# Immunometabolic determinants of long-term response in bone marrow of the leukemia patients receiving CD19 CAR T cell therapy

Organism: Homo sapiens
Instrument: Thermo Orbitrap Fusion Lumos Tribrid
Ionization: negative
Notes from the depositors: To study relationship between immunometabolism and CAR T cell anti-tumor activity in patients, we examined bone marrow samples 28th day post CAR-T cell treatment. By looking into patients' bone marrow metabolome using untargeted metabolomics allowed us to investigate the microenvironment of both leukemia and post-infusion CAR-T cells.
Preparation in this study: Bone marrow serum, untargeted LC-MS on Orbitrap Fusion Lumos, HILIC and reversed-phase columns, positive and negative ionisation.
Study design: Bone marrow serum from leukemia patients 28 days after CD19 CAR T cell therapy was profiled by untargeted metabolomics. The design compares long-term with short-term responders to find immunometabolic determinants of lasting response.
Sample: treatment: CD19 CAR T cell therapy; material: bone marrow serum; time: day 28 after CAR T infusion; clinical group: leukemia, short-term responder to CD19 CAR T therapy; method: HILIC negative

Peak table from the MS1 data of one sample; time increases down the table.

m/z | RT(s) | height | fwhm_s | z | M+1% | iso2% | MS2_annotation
249.1861 | 60 | 6.1e6 | 2 | - | - | - |
551.4685 | 60 | 4.1e6 | 3 | 1 | 36 | - |
533.4580 | 60 | 3.9e6 | 2 | - | - | - |
451.3797 | 60 | 3.6e6 | 3 | 1 | 37 | - |
251.2019 | 60 | 2.8e6 | 2 | - | - | - |
188.0023 | 60 | 2.1e6 | 6 | - | - | - |
463.3799 | 60 | 1.6e6 | 4 | - | - | - |
453.3953 | 60 | 1.5e6 | 3 | - | - | - |
555.4642 | 60 | 1.4e6 | 3 | - | - | - |
479.4109 | 60 | 1.3e6 | 2 | - | - | - |
222.0485 | 61 | 5.3e7 | 2 | 1 | 11 | - | C10H6F2N3O-
495.4060 | 61 | 1.5e7 | 2 | 1 | 34 | - | C30H55O5-
577.4841 | 61 | 1.3e7 | 2 | 1 | 38 | - |
575.4687 | 61 | 1.3e7 | 3 | 1 | 38 | - |
337.1003 | 61 | 6.9e6 | 2 | - | - | - |
549.4531 | 61 | 6.4e6 | 2 | 1 | 36 | - |
501.3955 | 61 | 6.4e6 | 2 | 1 | 31 | - |
503.4109 | 61 | 5.8e6 | 2 | 1 | 35 | - |
555.4422 | 61 | 5.5e6 | 2 | 1 | 39 | - |
251.0598 | 61 | 5.3e6 | 2 | - | - | - |
79.9573 | 61 | 4.0e6 | 5 | - | - | - |
529.4266 | 61 | 3.7e6 | 2 | 1 | 35 | - |
202.0423 | 61 | 3.5e6 | 2 | - | - | - |
531.4421 | 61 | 3.5e6 | 2 | - | - | - |
199.1704 | 61 | 3.3e6 | 2 | - | - | - |
579.4989 | 61 | 3.0e6 | 3 | 1 | 37 | - |
477.3954 | 61 | 3.0e6 | 2 | 1 | 35 | - |
408.1293 | 61 | 2.8e6 | 2 | - | - | - |
505.4265 | 61 | 2.8e6 | 2 | - | - | - |
165.0409 | 61 | 2.6e6 | 3 | - | - | - |
523.4369 | 61 | 2.2e6 | 3 | 1 | 38 | - |
461.3643 | 61 | 2.0e6 | 5 | 1 | 40 | - |
313.2387 | 61 | 2.0e6 | 2 | - | - | - |
479.3747 | 61 | 1.8e6 | 2 | 1 | 26 | - |
212.0023 | 61 | 5.2e7 | 6 | 1 | 8 | 5 | C8H6NO4S-
269.1312 | 61 | 1.6e7 | 2 | 1 | 13 | - | C14H22O3P-
447.3484 | 61 | 1.6e7 | 3 | 1 | 29 | - |
449.3640 | 61 | 1.2e7 | 3 | 1 | 28 | - |
107.0502 | 61 | 1.0e7 | 4 | - | - | - | C7H7O-
425.3642 | 61 | 9.9e6 | 2 | 1 | 28 | - | C26H49O4-
521.4215 | 61 | 7.7e6 | 2 | 1 | 32 | - |
573.4531 | 61 | 7.4e6 | 3 | 1 | 37 | - |
493.3903 | 61 | 7.3e6 | 3 | 1 | 35 | - |
473.3640 | 61 | 5.5e6 | 2 | 1 | 30 | - |
439.3433 | 61 | 4.3e6 | 3 | 1 | 28 | - |
269.2122 | 61 | 4.1e6 | 4 | 1 | 17 | - |
475.3797 | 61 | 4.0e6 | 3 | 1 | 39 | - |
411.3485 | 61 | 3.7e6 | 2 | 1 | 22 | - |
423.3485 | 61 | 3.4e6 | 3 | 1 | 22 | - |
435.3484 | 61 | 3.3e6 | 6 | - | - | - |
433.3329 | 61 | 2.7e6 | 3 | 1 | 31 | - |
281.1395 | 61 | 2.6e6 | 2 | - | - | - |
547.4373 | 61 | 2.0e6 | 3 | 1 | 49 | - |
433.3174 | 61 | 1.9e6 | 2 | - | - | - |
409.3328 | 61 | 1.5e6 | 3 | 1 | 23 | - |
459.3487 | 61 | 1.3e6 | 2 | - | - | - |
595.4950 | 62 | 2.8e7 | 2 | 1 | 37 | 9 | C36H67O6-
299.2592 | 62 | 1.1e7 | 2 | 1 | 19 | - |
519.4058 | 62 | 3.9e6 | 3 | 1 | 34 | - |
421.3328 | 62 | 3.7e6 | 2 | 1 | 31 | - |
451.3434 | 62 | 2.4e6 | 3 | - | - | - |
419.3170 | 62 | 2.2e6 | 3 | - | - | - |
359.2076 | 62 | 1.0e8 | 2 | 1 | 20 | 3 | C18H31O7-
593.4794 | 62 | 2.0e7 | 2 | 1 | 38 | - | C36H65O6-
392.1000 | 62 | 1.8e7 | 2 | - | - | - |
445.3328 | 62 | 1.6e7 | 3 | 1 | 31 | - |
539.4320 | 62 | 1.4e7 | 3 | 1 | 32 | - |
467.3744 | 62 | 1.1e7 | 3 | 1 | 31 | - |
297.2436 | 62 | 1.0e7 | 4 | 1 | 19 | - |
158.9391 | 62 | 7.9e6 | 7 | - | - | - |
465.3588 | 62 | 7.8e6 | 3 | 1 | 32 | - |
213.1132 | 62 | 7.2e6 | 2 | - | - | - |
391.2855 | 62 | 6.4e6 | 2 | 1 | 20 | - |
341.1970 | 62 | 6.2e6 | 2 | 1 | 18 | - |
463.3435 | 62 | 5.4e6 | 3 | 1 | 29 | - |
567.4632 | 62 | 5.0e6 | 2 | 1 | 32 | - |
591.4638 | 62 | 4.5e6 | 3 | 1 | 40 | - |
491.3745 | 62 | 4.3e6 | 3 | 1 | 36 | - |
239.0925 | 62 | 4.3e6 | 2 | - | - | - |
357.1921 | 62 | 4.2e6 | 2 | - | - | - |
144.0455 | 62 | 4.0e6 | 2 | 1 | 10 | - |
437.3276 | 62 | 3.3e6 | 2 | 1 | 33 | - |
517.3902 | 62 | 3.0e6 | 3 | 1 | 38 | - |
489.3589 | 62 | 2.5e6 | 2 | 1 | 29 | - |
443.3171 | 62 | 2.1e6 | 2 | - | - | - |
186.9971 | 62 | 1.9e6 | 3 | - | - | - |
565.4477 | 62 | 1.8e6 | 2 | 1 | 36 | - |
393.3012 | 62 | 1.8e6 | 2 | - | - | - |
569.4787 | 62 | 1.7e6 | 3 | 1 | 29 | - |
185.1185 | 62 | 1.6e6 | 2 | - | - | - |
285.2434 | 62 | 1.5e6 | 3 | - | - | - |
453.3591 | 62 | 1.5e6 | 4 | 1 | 36 | - |
515.3745 | 62 | 1.4e6 | 2 | - | - | - |
293.1759 | 63 | 1.3e7 | 2 | 1 | 17 | - |
271.2278 | 63 | 1.2e7 | 2 | 1 | 18 | - | C16H31O3-
537.4165 | 63 | 8.9e6 | 2 | 1 | 37 | - |
378.0843 | 63 | 8.4e6 | 4 | 1 | 15 | - |
365.2697 | 63 | 5.6e6 | 2 | - | - | - |
511.4004 | 63 | 5.1e6 | 2 | 1 | 35 | - |
236.1055 | 63 | 3.8e6 | 2 | - | - | - |
399.1006 | 63 | 3.8e6 | 2 | 1 | 24 | 31 |
221.1547 | 63 | 2.7e6 | 2 | - | - | - |
483.3692 | 63 | 2.7e6 | 2 | 1 | 28 | - |
509.3850 | 63 | 2.6e6 | 2 | - | - | - |
216.0335 | 63 | 2.6e6 | 6 | - | - | - |
309.1710 | 63 | 2.0e6 | 2 | - | - | - |
461.3277 | 63 | 2.0e6 | 2 | - | - | - |
389.2697 | 63 | 1.9e6 | 2 | - | - | - |
535.4006 | 63 | 1.8e6 | 3 | 1 | 35 | - |
481.3536 | 63 | 1.6e6 | 2 | - | - | - |
435.3119 | 63 | 1.6e6 | 2 | - | - | - |
321.2436 | 63 | 1.6e6 | 2 | - | - | - |
121.0295 | 63 | 1.5e6 | 2 | - | - | - |
110.0360 | 64 | 2.1e6 | 2 | - | - | - |
241.1810 | 64 | 1.4e6 | 2 | - | - | - |
344.0965 | 64 | 4.4e6 | 3 | - | - | - |
364.1028 | 64 | 4.3e6 | 2 | - | - | - |
424.1242 | 64 | 1.7e6 | 3 | - | - | - |
157.9010 | 65 | 3.0e6 | 3 | - | - | - |
89.0246 | 66 | 3.4e6 | 3 | 1 | 4 | - | C3H5O3-
112.9858 | 69 | 7.0e6 | 2 | - | - | - |
267.1238 | 70 | 1.4e6 | 5 | 1 | 15 | - |
364.1029 | 70 | 3.6e6 | 5 | 1 | 14 | - |
100.9336 | 72 | 2.0e6 | 10 | - | - | - |
554.3466 | 73 | 1.4e7 | 3 | 1 | 28 | 6 |
578.3471 | 73 | 5.2e6 | 3 | 1 | 30 | - |
582.3781 | 73 | 4.6e6 | 5 | 1 | 30 | 7 | LPC 18:0, C26H54NO7P [M+CH3COO]-
580.3624 | 73 | 4.5e6 | 4 | 1 | 29 | - | C28H55NO9P-
480.3099 | 73 | 4.2e6 | 3 | 1 | 25 | 4 |
504.3100 | 73 | 1.4e6 | 3 | 1 | 29 | - | C25H47NO7P-
602.3474 | 73 | 1.4e6 | 4 | 1 | 36 | - |
187.1339 | 73 | 1.3e6 | 5 | 1 | 10 | - |
181.9917 | 74 | 1.3e7 | 5 | 1 | 7 | 5 |
254.9817 | 74 | 2.6e6 | 7 | 1 | 6 | 5 | C6H7O9S-
299.2592 | 74 | 1.6e6 | 5 | 1 | 19 | - |
297.2435 | 74 | 2.4e6 | 5 | 1 | 18 | - |
116.9285 | 75 | 6.7e6 | 16 | - | - | - |
271.2279 | 75 | 2.5e6 | 5 | 1 | 17 | - | C16H31O3-
495.4059 | 76 | 2.0e6 | 7 | 1 | 30 | - | C30H55O5-
559.4728 | 76 | 1.9e6 | 4 | 1 | 39 | - |
158.0612 | 77 | 1.7e6 | 10 | 1 | 12 | - |
557.4578 | 77 | 4.6e6 | 6 | 1 | 37 | - |
409.0061 | 77 | 2.5e6 | 6 | 1 | 19 | 8 |
383.1535 | 77 | 1.7e6 | 3 | 1 | 20 | - |
359.2077 | 78 | 1.4e7 | 3 | 1 | 20 | 2 | C18H31O7-
583.2569 | 78 | 9.3e6 | 2 | 1 | 37 | 7 |
399.1007 | 78 | 5.7e6 | 3 | 1 | 24 | 31 |
337.1003 | 78 | 5.7e6 | 3 | 1 | 24 | 30 | C21H18ClO2-
238.0775 | 78 | 1.9e6 | 5 | 2 | 27 | - |
555.4422 | 78 | 1.3e6 | 6 | 1 | 38 | - |
425.3642 | 78 | 4.2e6 | 3 | 1 | 25 | - | C26H49O4-
575.4686 | 78 | 2.6e6 | 6 | 1 | 38 | - |
112.9856 | 79 | 1.4e7 | 16 | - | - | - |
144.0455 | 79 | 4.1e6 | 16 | 1 | 10 | - | C9H6NO-
449.3639 | 79 | 2.7e6 | 5 | 1 | 33 | - |
423.3485 | 79 | 1.3e6 | 4 | 1 | 35 | - |
493.3901 | 79 | 2.4e6 | 7 | 1 | 32 | - |
521.4213 | 79 | 2.1e6 | 6 | 1 | 36 | - |
573.4530 | 79 | 2.0e6 | 6 | 1 | 39 | - |
439.3434 | 79 | 1.7e6 | 8 | 1 | 30 | - |
539.4321 | 80 | 7.4e6 | 4 | 1 | 38 | 6 | C32H59O6-
447.3483 | 80 | 6.4e6 | 3 | 1 | 30 | - |
577.4840 | 80 | 2.3e6 | 6 | 1 | 38 | - |
421.3328 | 80 | 2.2e6 | 3 | 1 | 24 | - |
473.3640 | 80 | 1.9e6 | 5 | 1 | 35 | - |
419.3172 | 80 | 1.3e6 | 4 | 1 | 30 | - |
445.3328 | 81 | 1.7e7 | 3 | 1 | 29 | - |
595.4949 | 81 | 1.3e7 | 5 | 1 | 36 | 8 | C36H67O6-
593.4795 | 81 | 9.1e6 | 4 | 1 | 42 | - | C36H65O6-
465.3589 | 81 | 4.5e6 | 5 | 1 | 31 | - | C28H49O5-
391.2857 | 81 | 4.0e6 | 4 | 1 | 29 | - | C24H39O4-
567.4634 | 81 | 2.1e6 | 5 | 1 | 40 | - |
385.1692 | 81 | 2.1e6 | 5 | 1 | 19 | - |
517.3902 | 81 | 2.0e6 | 7 | 1 | 34 | - |
467.3745 | 81 | 1.1e7 | 3 | 1 | 29 | 4 |
491.3746 | 81 | 2.7e6 | 5 | 1 | 34 | - | C30H51O5-
591.4640 | 81 | 2.4e6 | 4 | 1 | 38 | - | C36H63O6-
200.0387 | 81 | 2.3e6 | 3 | 1 | 7 | - |
519.4057 | 81 | 2.3e6 | 6 | 1 | 36 | - |
437.3277 | 81 | 2.1e6 | 4 | 1 | 26 | - |
443.3173 | 81 | 2.0e6 | 3 | 1 | 31 | - |
433.3328 | 81 | 1.4e6 | 3 | 1 | 30 | - |
365.2698 | 82 | 5.0e6 | 3 | 1 | 23 | - | C22H37O4-
463.3435 | 82 | 3.0e6 | 6 | 1 | 32 | - |
293.1760 | 82 | 7.6e6 | 5 | 1 | 18 | - |
227.9973 | 82 | 2.7e6 | 8 | 1 | 9 | 5 | C8H6NO5S-
236.1055 | 82 | 2.2e6 | 5 | - | - | - |
221.1547 | 82 | 1.4e6 | 6 | 1 | 17 | - |
511.4007 | 83 | 2.4e6 | 4 | 1 | 30 | - | C30H55O6-
171.1027 | 83 | 2.1e6 | 5 | - | - | - |
137.0244 | 83 | 2.8e6 | 3 | 1 | 7 | - | C7H5O3-
165.0921 | 83 | 2.3e6 | 3 | - | - | - | C10H13O2-
537.4164 | 84 | 7.7e6 | 3 | 1 | 34 | - | C32H57O6-
238.0775 | 84 | 3.1e6 | 3 | 2 | 26 | - |
171.0121 | 84 | 1.7e6 | 3 | - | - | - |
297.2435 | 84 | 1.5e6 | 4 | 1 | 19 | - |
156.9965 | 84 | 1.5e7 | 2 | 1 | 7 | 4 |
313.2386 | 84 | 2.2e6 | 3 | 1 | 16 | - | C18H33O4-
489.3589 | 84 | 1.6e6 | 7 | 1 | 31 | - |
303.1451 | 84 | 1.5e6 | 3 | 1 | 17 | - |
351.2542 | 84 | 1.4e6 | 3 | 1 | 22 | - |
339.2541 | 84 | 1.4e6 | 4 | 1 | 21 | - |
182.0459 | 85 | 6.6e6 | 3 | 1 | 7 | - |
263.1288 | 85 | 5.3e6 | 2 | 1 | 17 | - |
241.1810 | 85 | 3.1e6 | 2 | 1 | 14 | - | C14H25O3-
373.1869 | 85 | 2.4e6 | 3 | 1 | 22 | - |
483.3695 | 85 | 1.4e6 | 4 | 1 | 28 | - |
243.1965 | 85 | 1.3e6 | 2 | - | - | - |
364.1029 | 86 | 1.6e7 | 2 | 1 | 17 | - |
271.2278 | 86 | 6.2e6 | 2 | 1 | 17 | - | C16H31O3-
389.2700 | 86 | 3.1e6 | 2 | 1 | 24 | - |
188.0717 | 86 | 2.7e6 | 2 | 1 | 10 | - |
215.1652 | 86 | 2.2e6 | 2 | - | - | - |
239.1653 | 86 | 1.6e6 | 2 | - | - | - |
311.2229 | 86 | 3.8e6 | 5 | 1 | 19 | - |
227.1289 | 87 | 1.9e6 | 5 | 1 | 14 | - | C12H19O4-
242.1762 | 90 | 1.5e6 | 8 | 1 | 17 | - |
185.0390 | 91 | 4.1e6 | 3 | 1 | 7 | 4 | C7H9N2O2S-
380.0977 | 93 | 9.2e6 | 3 | 1 | 16 | - |
112.9858 | 93 | 8.7e6 | 2 | - | - | - |
157.0419 | 93 | 1.6e6 | 5 | 1 | 8 | - |
157.0870 | 96 | 2.4e6 | 5 | 1 | 7 | - |
238.0775 | 96 | 1.9e6 | 14 | - | - | - |
391.2856 | 97 | 1.0e7 | 3 | 1 | 27 | 4 | C24H39O4-
112.9856 | 98 | 9.5e6 | 6 | - | - | - |
554.3468 | 100 | 2.1e6 | 25 | - | - | - |
159.1027 | 100 | 2.8e6 | 13 | 1 | 10 | - |
130.0660 | 101 | 2.0e6 | 7 | 1 | 8 | - |
174.0560 | 101 | 2.0e6 | 7 | 1 | 11 | - | C10H8NO2-
116.9287 | 102 | 8.3e6 | 2 | - | - | - |
112.9856 | 103 | 9.7e6 | 5 | - | - | - |
257.1759 | 106 | 1.3e6 | 13 | 1 | 16 | - | C14H25O4-
173.0368 | 109 | 9.5e6 | 6 | 1 | 7 | - | C6H6FN2O3-
129.0108 | 109 | 3.6e6 | 6 | 1 | 5 | - | C4H3FN2O2 [M-H]-
157.0419 | 111 | 2.3e6 | 6 | 1 | 7 | - |
116.9285 | 113 | 1.2e7 | 4 | - | - | - |
151.0513 | 113 | 2.5e6 | 9 | 1 | 9 | - | C7H7N2O2-
211.0724 | 114 | 1.5e6 | 9 | 1 | 11 | - | C9H11N2O4-
121.0295 | 116 | 1.5e6 | 59 | 1 | 10 | - |
112.9858 | 117 | 9.8e6 | 2 | - | - | - |
267.1237 | 118 | 2.4e7 | 10 | 1 | 15 | 1 | C14H19O5-
223.1340 | 118 | 3.3e6 | 9 | 1 | 14 | - |
393.0111 | 118 | 2.6e6 | 10 | 1 | 19 | - |
129.0585 | 120 | 1.7e6 | 18 | 1 | 9 | 6 |
112.9858 | 121 | 1.1e7 | 2 | - | - | - |
222.9918 | 121 | 5.6e6 | 14 | 1 | 7 | 4 | C6H7O7S-
129.0556 | 122 | 6.8e7 | 19 | 1 | 7 | 1 |
281.1007 | 123 | 1.8e6 | 14 | 1 | 13 | - |
78.9188 | 131 | 2.6e6 | 3 | - | - | - |
134.8946 | 133 | 2.1e6 | 9 | - | - | - |
287.9942 | 135 | 2.0e7 | 247 | - | - | - |
158.9391 | 137 | 1.2e7 | 75 | 1 | 2 | 1 |
112.9856 | 137 | 1.2e7 | 88 | - | - | - |
159.9392 | 137 | 1.3e6 | 76 | - | - | - |
327.0334 | 138 | 6.1e6 | 12 | - | - | - | C17H11O5S-
130.0662 | 138 | 1.6e6 | 8 | - | - | - |
117.9286 | 139 | 1.7e6 | 54 | 1 | 9 | - |
159.1027 | 139 | 1.4e6 | 23 | - | - | - |
172.9579 | 139 | 1.3e6 | 13 | - | - | - |
116.9285 | 140 | 1.5e7 | 34 | - | - | - |
236.1055 | 140 | 2.2e6 | 18 | 1 | 13 | - |
116.0434 | 140 | 2.0e6 | 17 | - | - | - |
221.1547 | 140 | 1.7e6 | 18 | 1 | 17 | - | C14H21O2-
115.0400 | 141 | 3.5e7 | 17 | 1 | 0 | - | C5H7O3-
283.2642 | 141 | 1.2e7 | 14 | 1 | 21 | - |
392.0634 | 141 | 9.9e6 | 9 | 1 | 20 | 7 |
293.1759 | 141 | 8.3e6 | 18 | 1 | 18 | 2 | C17H25O4-
311.1687 | 141 | 7.7e6 | 20 | 1 | 18 | 4 | C17H27O3S-
224.0619 | 141 | 6.0e6 | 13 | 2 | 21 | - |
89.0244 | 141 | 4.1e6 | 18 | - | - | - | C3H5O3-
339.2000 | 141 | 3.0e6 | 19 | 1 | 20 | 7 |
242.1763 | 141 | 2.0e6 | 17 | 1 | 16 | - | C13H24NO3-
325.1844 | 141 | 6.1e6 | 19 | 1 | 19 | 5 |
229.1445 | 141 | 3.9e6 | 8 | 1 | 13 | - | C12H21O4-
297.1530 | 141 | 3.1e6 | 18 | 1 | 17 | - | C16H25O3S-
177.0405 | 141 | 1.6e6 | 17 | 1 | 7 | 28 |
243.9921 | 142 | 1.8e6 | 13 | - | - | - | C8H6NO6S-
80.9167 | 144 | 4.3e7 | 5 | - | - | - |
113.0244 | 144 | 3.7e6 | 27 | - | - | - |
131.0350 | 144 | 2.3e6 | 55 | - | - | - |
89.0244 | 146 | 4.0e6 | 9 | - | - | - | C3H5O3-
80.9167 | 146 | 5.7e7 | 6 | - | - | - |
221.0667 | 146 | 4.9e6 | 12 | 1 | 9 | - | C8H13O7-
78.9188 | 148 | 5.3e7 | 13 | - | - | - |
202.0510 | 148 | 2.1e6 | 23 | - | - | - |
80.9167 | 148 | 5.9e7 | 10 | - | - | - |
239.0925 | 148 | 6.7e6 | 10 | 1 | 13 | 1 | C12H15O5-
180.8421 | 151 | 6.8e6 | 10 | - | - | - |
178.8442 | 151 | 6.7e6 | 10 | - | - | - |
240.9717 | 151 | 1.4e6 | 8 | 1 | 7 | 99 |
78.9189 | 154 | 3.7e7 | 9 | - | - | - |
165.0417 | 154 | 2.0e6 | 14 | 1 | 7 | - | 3-Methylxanthine, C6H6N4O2 [M-H]-
256.9667 | 154 | 1.4e6 | 14 | 1 | 7 | 101 |
113.0245 | 161 | 2.5e6 | 2 | - | - | - |
131.0713 | 167 | 2.2e6 | 32 | 1 | 7 | - | C6H11O3-
89.0244 | 169 | 3.2e6 | 42 | - | - | - | C3H5O3-
113.0245 | 177 | 2.8e6 | 4 | - | - | - |
288.9957 | 178 | 3.1e6 | 233 | - | - | - |
113.0245 | 182 | 2.5e6 | 2 | - | - | - |
113.0245 | 187 | 2.0e6 | 2 | - | - | - |
89.0244 | 195 | 2.8e6 | 5 | - | - | - | C3H5O3-
89.0245 | 199 | 2.7e6 | 3 | - | - | - | C3H5O3-
117.0557 | 201 | 3.5e6 | 10 | - | - | - |
89.0244 | 203 | 2.8e6 | 5 | - | - | - | C3H5O3-
101.0244 | 203 | 2.9e6 | 33 | - | - | - | C4H5O3-
257.0779 | 204 | 1.4e6 | 16 | - | - | - | C10H13N2O6-
112.9858 | 208 | 1.1e7 | 2 | - | - | - |
116.9285 | 209 | 8.3e6 | 57 | - | - | - |
89.0246 | 212 | 2.8e6 | 2 | - | - | - | C3H5O3-
89.0244 | 213 | 2.9e6 | 5 | - | - | - | C3H5O3-
201.0339 | 214 | 1.3e6 | 16 | 1 | 13 | - | C7H9N2O3S-
151.0401 | 219 | 1.7e6 | 23 | 1 | 9 | - |
116.9285 | 220 | 9.0e6 | 45 | - | - | - |
89.0244 | 222 | 2.8e6 | 6 | - | - | - | C3H5O3-
122.0842 | 229 | 2.8e6 | 4 | - | - | - |
122.0840 | 230 | 3.0e6 | 44 | - | - | - |
112.0516 | 233 | 3.8e6 | 4 | - | - | - |
89.0244 | 233 | 2.7e6 | 21 | - | - | - | C3H5O3-
112.9856 | 236 | 1.1e7 | 16 | - | - | - |
117.0556 | 241 | 1.4e7 | 33 | 1 | 5 | 1 |
151.0261 | 243 | 1.7e6 | 15 | 1 | 6 | - |
112.9855 | 245 | 1.2e7 | 7 | - | - | - |
361.1255 | 248 | 1.6e6 | 17 | 1 | 17 | - |
87.0087 | 251 | 7.4e6 | 5 | - | - | - | C3H3O3-
243.0622 | 254 | 3.0e7 | 18 | 1 | 10 | - | C9H11N2O6-
112.9855 | 254 | 1.1e7 | 17 | - | - | - |
306.0580 | 254 | 2.5e6 | 19 | - | - | - | C9H12N3O9-
303.0835 | 254 | 1.5e6 | 18 | - | - | - |
112.0516 | 257 | 5.2e7 | 22 | 1 | 5 | - |
279.0388 | 257 | 3.8e6 | 19 | - | - | - |
245.0778 | 258 | 7.9e6 | 18 | 1 | 10 | - |
331.0784 | 258 | 6.0e6 | 15 | 1 | 14 | 2 |
116.9285 | 260 | 8.0e6 | 7 | - | - | - |
333.0941 | 260 | 1.3e6 | 16 | 1 | 15 | 4 |
135.0312 | 262 | 9.2e6 | 19 | - | - | - | C5H3N4O-
116.9286 | 262 | 7.7e6 | 2 | - | - | - |
112.9856 | 264 | 1.1e7 | 5 | - | - | - |
112.9858 | 267 | 1.1e7 | 2 | - | - | - |
116.9285 | 269 | 7.2e6 | 8 | - | - | - |
112.9858 | 271 | 9.7e6 | 2 | - | - | - |
204.0665 | 273 | 3.4e6 | 32 | 1 | 12 | - | Indolelactic acid, C11H11NO3 [M-H]-
116.9287 | 277 | 6.2e6 | 2 | - | - | - |
112.9858 | 278 | 1.0e7 | 2 | - | - | - |
87.0087 | 281 | 1.5e7 | 39 | 1 | 4 | - | C3H3O3-
232.0285 | 281 | 5.3e6 | 23 | - | - | - | C8H10NO5S-
112.9856 | 281 | 1.0e7 | 6 | - | - | - |
112.9858 | 284 | 9.9e6 | 2 | - | - | - |
112.9858 | 286 | 9.4e6 | 2 | - | - | - |
116.9287 | 287 | 5.9e6 | 2 | - | - | - |
112.9856 | 294 | 9.9e6 | 8 | - | - | - |
141.0169 | 295 | 2.1e6 | 131 | - | - | - | C4H6NaO4-
112.9856 | 297 | 9.5e6 | 16 | - | - | - |
498.2899 | 301 | 2.1e6 | 16 | 1 | 28 | - |
73.0294 | 306 | 1.7e6 | 23 | - | - | - |
582.3781 | 306 | 1.9e6 | 20 | 1 | 32 | 7 | C28H57NO9P-
580.3623 | 308 | 1.9e6 | 23 | 1 | 30 | - | C28H55NO9P-
112.9857 | 311 | 8.2e6 | 3 | - | - | - |
554.3464 | 312 | 8.4e6 | 22 | 1 | 28 | 6 |
480.3098 | 312 | 2.9e6 | 25 | 1 | 24 | - | C23H47NO7P-
578.3470 | 312 | 2.5e6 | 26 | - | - | - |
311.1402 | 316 | 2.9e6 | 7 | 1 | 19 | 2 | C18H19N2O3-
112.9856 | 322 | 8.9e6 | 8 | - | - | - |
199.0379 | 322 | 1.7e6 | 8 | 1 | 7 | 33 |
73.0296 | 322 | 1.3e6 | 2 | - | - | - |
223.0823 | 323 | 2.4e7 | 13 | - | - | - |
163.0612 | 324 | 5.3e6 | 13 | 1 | 7 | - | C6H11O5-
224.0857 | 325 | 2.2e6 | 12 | 1 | 17 | - |
112.9856 | 327 | 8.3e6 | 14 | - | - | - |
602.3473 | 327 | 2.8e6 | 4 | 1 | 29 | - |
508.3410 | 327 | 2.4e6 | 3 | 1 | 28 | 5 | C25H51NO7P-
582.3777 | 327 | 9.6e6 | 4 | 1 | 29 | 6 |
580.3621 | 328 | 1.0e7 | 4 | 1 | 30 | - |
506.3253 | 328 | 2.6e6 | 4 | 1 | 26 | - |
578.3467 | 329 | 1.6e7 | 3 | 1 | 31 | - |
504.3100 | 329 | 4.6e6 | 3 | 1 | 25 | - | C25H47NO7P-
554.3464 | 330 | 5.2e7 | 3 | 1 | 29 | 5 |
480.3098 | 330 | 1.7e7 | 3 | 1 | 25 | 4 |
109.0407 | 330 | 2.4e6 | 14 | 1 | 7 | - | C5H5N2O-
283.1034 | 330 | 1.4e6 | 11 | 1 | 10 | - | C10H19O9-
552.3314 | 331 | 1.6e6 | 3 | 1 | 28 | - |
478.2943 | 331 | 1.4e6 | 2 | 1 | 24 | - | LPE 18:1, C23H46NO7P [M-H]-
109.0407 | 332 | 2.0e6 | 11 | - | - | - | C5H5N2O-
151.0261 | 333 | 4.9e6 | 6 | 1 | 6 | 1 |
524.2785 | 333 | 3.6e6 | 2 | 1 | 30 | - | LPE 22:6, C27H44NO7P [M-H]-
109.0407 | 333 | 2.0e6 | 2 | - | - | - |
500.2785 | 334 | 5.1e6 | 2 | 1 | 27 | - |
449.2549 | 334 | 1.7e6 | 2 | 1 | 31 | 4 |
478.2940 | 335 | 5.7e6 | 2 | 1 | 25 | - | LPE 18:1, C23H46NO7P [M-H]-
476.2784 | 336 | 7.7e6 | 2 | 1 | 25 | - | LPE 18:2, C23H44NO7P [M-H]-
452.2785 | 336 | 3.1e6 | 3 | 1 | 22 | - | LPE 16:0, C21H44NO7P [M-H]-
103.0402 | 337 | 1.9e7 | 2 | - | - | - | C4H7O3-
112.9857 | 338 | 5.7e6 | 3 | - | - | - |
116.9285 | 338 | 3.1e6 | 8 | - | - | - |
271.9993 | 339 | 1.5e6 | 16 | - | - | - |
103.0400 | 341 | 3.3e7 | 7 | 1 | 0 | 1 | C4H7O3-
104.0433 | 341 | 1.6e6 | 16 | 1 | 2 | - |
116.9285 | 344 | 3.2e6 | 8 | - | - | - |
224.0789 | 344 | 1.5e6 | 5 | 1 | 7 | - | Acyclovir, C8H11N5O3 [M-H]-
112.9857 | 345 | 5.7e6 | 3 | - | - | - |
89.0244 | 345 | 2.1e6 | 7 | - | - | - | C3H5O3-
